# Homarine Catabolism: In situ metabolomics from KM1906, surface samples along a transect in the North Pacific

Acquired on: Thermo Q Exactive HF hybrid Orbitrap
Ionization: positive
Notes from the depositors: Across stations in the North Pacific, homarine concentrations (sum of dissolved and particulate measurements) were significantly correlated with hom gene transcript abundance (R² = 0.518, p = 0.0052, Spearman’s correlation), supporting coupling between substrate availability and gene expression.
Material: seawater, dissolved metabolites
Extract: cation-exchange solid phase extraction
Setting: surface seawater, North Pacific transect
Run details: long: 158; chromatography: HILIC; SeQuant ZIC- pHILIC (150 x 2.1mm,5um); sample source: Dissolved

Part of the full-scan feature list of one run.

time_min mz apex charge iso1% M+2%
5.77 110.060 2.2e4 - - -
5.78 84.057 2.9e4 - - -
5.78 151.097 2.8e4 - - -
5.78 338.056 2.6e4 - - -
5.78 124.001 2.2e4 - - -
5.78 101.079 1.5e4 - - -
5.80 244.264 2.6e4 - - -
5.80 97.065 2.1e4 - - -
5.80 141.983 1.9e4 - - -
5.81 127.125 2.9e4 - - -
5.81 382.877 1.9e4 - - -
5.81 199.049 1.8e4 - - -
5.83 166.086 6.7e4 - - -
5.83 195.027 6.5e4 - - -
5.83 120.081 5.9e4 - - -
5.83 141.510 3.4e4 - - -
5.83 202.180 3.1e4 - - -
5.83 114.067 3.0e4 - - -
5.83 164.136 2.9e4 - - -
5.83 160.023 2.5e4 - - -
5.83 227.296 2.5e4 - - -
5.84 106.053 3.0e4 - - -
5.84 144.927 2.9e4 - - -
5.84 313.176 2.8e4 - - -
5.86 245.981 3.5e4 - - -
5.86 108.045 2.5e4 - - -
5.86 123.957 1.6e4 - - -
5.88 102.067 4.8e4 - - -
5.88 227.201 2.1e4 - - -
5.88 132.121 1.9e4 - - -
5.88 239.128 1.9e4 - - -
5.88 304.248 1.8e4 - - -
5.89 360.181 3.4e4 - - -
5.89 75.094 2.4e4 - - -
5.89 278.203 1.7e4 - - -
5.89 118.089 1.7e4 - - -
5.91 163.050 4.7e4 - - -
5.91 284.295 2.4e4 - - -
5.91 155.107 2.2e4 - - -
5.91 208.170 2.2e4 - - -
5.91 62.037 2.0e4 - - -
5.91 65.027 1.9e4 - - -
5.91 133.080 1.8e4 - - -
5.91 288.253 1.7e4 - - -
5.92 91.030 7.0e4 - - -
5.92 185.165 2.7e4 - - -
5.92 428.276 2.1e4 - - -
5.92 358.234 1.8e4 - - -
5.92 212.165 1.6e4 - - -
5.92 198.113 1.5e4 - - -
5.94 173.130 3.0e4 - - -
5.94 73.065 2.3e4 - - -
5.94 278.212 2.0e4 - - -
5.94 126.055 2.0e4 - - -
5.94 356.279 2.0e4 - - -
5.94 181.015 1.6e4 - - -
5.95 183.149 1.9e4 - - -
5.95 73.040 1.7e4 - - -
5.95 182.118 1.6e4 - - -
5.95 127.075 1.5e4 - - -
5.97 121.072 3.9e4 - - -
5.97 416.373 2.0e4 - - -
5.98 114.105 1.8e4 - - -
5.98 104.037 1.7e4 - - -
6.01 155.081 1.6e4 - - -
6.01 151.112 1.5e4 - - -
6.03 297.041 1.6e4 - - -
6.05 384.146 1.5e4 - - -
6.06 286.213 2.4e4 - - -
6.08 157.170 1.6e4 - - -
6.09 198.128 2.2e4 - - -
6.09 218.211 2.1e4 - - -
6.09 213.114 1.8e4 - - -
6.09 194.997 1.5e4 - - -
6.11 216.033 2.5e4 - - -
6.11 165.139 1.8e4 - - -
6.11 165.076 1.4e4 - - -
6.14 318.300 1.5e4 - - -
6.16 394.353 1.8e4 - - -
6.16 366.373 1.7e4 - - -
6.16 278.203 1.6e4 - - -
6.17 399.109 3.4e4 - - -
6.17 85.051 2.0e4 - - -
6.17 268.155 1.5e4 - - -
6.17 149.117 1.4e4 - - -
6.17 259.169 1.4e4 - - -
6.19 96.056 3.4e4 - - -
6.19 140.959 3.3e4 - - -
6.19 122.060 1.8e4 - - -
6.19 340.348 1.7e4 - - -
6.19 112.112 1.4e4 - - -
6.20 246.243 2.0e4 - - -
6.20 180.982 1.6e4 - - -
6.20 182.027 1.5e4 - - -
6.22 82.066 1.8e4 - - -
6.22 136.112 1.7e4 - - -
6.22 275.175 1.6e4 - - -
6.24 122.071 1.6e4 - - -
6.25 101.108 3.3e4 - - -
6.25 182.103 2.2e4 - - -
6.25 216.159 1.6e4 - - -
6.25 258.279 1.5e4 - - -
6.25 234.134 1.5e4 - - -
6.25 158.096 1.5e4 - - -
6.25 140.011 1.4e4 - - -
6.27 120.056 2.2e4 - - -
6.27 262.238 1.7e4 - - -
6.27 447.347 1.5e4 - - -
6.28 73.040 1.9e4 - - -
6.28 126.128 1.6e4 - - -
6.28 428.276 1.6e4 - - -
6.28 306.181 1.6e4 - - -
6.30 137.107 1.7e4 - - -
6.32 126.075 1.9e4 - - -
6.32 125.096 1.8e4 - - -
6.32 105.070 1.5e4 - - -
6.33 154.123 1.5e4 - - -
6.33 126.091 1.5e4 - - -
6.33 241.003 1.4e4 - - -
6.35 80.948 1.5e4 - - -
6.36 231.159 2.2e4 - - -
6.36 117.139 2.0e4 - - -
6.36 168.946 2.0e4 - - -
6.36 157.097 1.9e4 - - -
6.36 709.515 1.9e4 - - -
6.36 194.997 1.7e4 - - -
6.36 158.081 1.7e4 - - -
6.36 371.327 1.7e4 - - -
6.36 149.117 1.5e4 - - -
6.38 212.033 2.6e4 - - -
6.38 89.060 1.8e4 - - -
6.38 141.983 1.6e4 - - -
6.38 261.143 1.6e4 - - -
6.38 239.128 1.5e4 - - -
6.38 240.232 1.5e4 - - -
6.38 229.199 1.5e4 - - -
6.38 227.291 1.4e4 - - -
6.39 188.032 1.8e4 - - -
6.39 164.107 1.7e4 - - -
6.39 399.891 1.7e4 - - -
6.39 183.169 1.6e4 - - -
6.41 225.033 6.7e4 - - -
6.41 156.102 2.4e4 - - -
6.41 88.096 1.4e4 - - -
6.42 400.888 6.6e4 1 28 -
6.42 478.866 2.6e4 - - -
6.42 158.093 2.3e4 - - -
6.42 188.092 2.1e4 - - -
6.42 230.175 1.8e4 - - -
6.42 200.968 1.7e4 - - -
6.44 300.885 1.6e4 - - -
6.46 105.034 1.8e4 - - -
6.46 256.059 1.8e4 - - -
6.46 133.064 1.5e4 - - -
6.46 80.948 1.5e4 - - -
6.47 322.910 1.6e4 - - -
6.49 289.248 3.0e4 - - -
6.49 148.034 2.6e4 - - -
6.49 153.077 2.0e4 - - -
6.49 123.117 1.6e4 - - -
6.49 469.939 1.6e4 - - -
6.50 141.066 3.7e4 - - -
6.50 212.165 1.9e4 - - -
6.50 185.154 1.7e4 - - -
6.50 456.883 1.4e4 - - -
6.52 211.108 3.9e4 - - -
6.52 216.067 1.7e4 - - -
6.52 552.871 1.7e4 - - -
6.54 132.066 2.5e4 - - -
6.54 213.114 1.5e4 - - -
6.54 230.917 1.5e4 - - -
6.54 338.056 1.5e4 - - -
6.55 126.128 1.5e4 - - -
6.58 132.121 1.5e4 - - -
6.60 337.329 1.6e4 - - -
6.61 198.149 2.2e4 - - -
6.61 148.039 2.2e4 - - -
6.61 122.072 1.7e4 - - -
6.63 160.023 1.8e4 - - -
6.63 117.066 1.8e4 - - -
6.66 160.133 1.8e4 - - -
6.66 288.113 1.6e4 - - -
6.66 475.298 1.5e4 - - -
6.68 180.102 1.8e4 - - -
6.68 265.025 1.6e4 - - -
6.68 247.976 1.5e4 - - -
6.68 284.295 1.5e4 - - -
6.68 240.232 1.4e4 - - -
6.69 541.931 1.6e4 - - -
6.71 227.294 1.7e4 - - -
6.73 312.229 2.2e4 - - -
6.74 468.973 6.9e4 - - -
6.74 202.017 2.6e4 - - -
6.74 330.958 1.9e4 - - -
6.74 202.144 1.8e4 - - -
6.74 470.067 1.5e4 - - -
6.74 185.117 1.4e4 - - -
6.76 186.197 2.5e4 - - -
6.76 515.125 2.1e4 - - -
6.76 523.920 1.8e4 - - -
